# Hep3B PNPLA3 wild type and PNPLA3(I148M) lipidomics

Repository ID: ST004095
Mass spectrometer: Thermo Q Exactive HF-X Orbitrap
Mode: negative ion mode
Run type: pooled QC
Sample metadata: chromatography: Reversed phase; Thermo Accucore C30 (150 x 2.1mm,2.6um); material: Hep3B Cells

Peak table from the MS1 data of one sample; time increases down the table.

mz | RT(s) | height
1084.663 | 585 | 3.4e5
212.979 | 585 | 3.2e5
793.503 | 585 | 2.2e5
214.482 | 585 | 1.7e5
780.519 | 585 | 9.5e4
765.576 | 585 | 8.8e4
812.545 | 585 | 6.4e4
1055.462 | 585 | 6.1e4
993.493 | 586 | 2.3e5
573.416 | 586 | 1.4e5
1339.733 | 586 | 1.0e5
1587.047 | 586 | 9.8e4
857.055 | 586 | 7.2e4
218.877 | 586 | 5.6e4
269.212 | 586 | 4.9e4
804.480 | 587 | 3.2e5
827.554 | 587 | 1.4e5
987.475 | 587 | 9.8e4
681.615 | 587 | 7.8e4
595.325 | 587 | 6.0e4
483.442 | 587 | 5.9e4
752.545 | 587 | 5.1e4
473.282 | 588 | 1.9e5
872.467 | 588 | 1.2e5
1225.743 | 588 | 1.1e5
794.556 | 588 | 9.8e4
211.097 | 588 | 6.2e4
732.445 | 588 | 7.5e4
248.952 | 588 | 6.6e4
901.579 | 589 | 1.0e5
1622.033 | 589 | 7.5e4
271.228 | 589 | 4.8e4
1573.086 | 590 | 8.5e4
1081.478 | 590 | 8.4e4
232.931 | 590 | 4.7e4
883.998 | 591 | 9.2e4
831.646 | 591 | 8.9e4
313.238 | 591 | 6.0e4
900.576 | 592 | 1.9e5
764.522 | 592 | 1.8e5
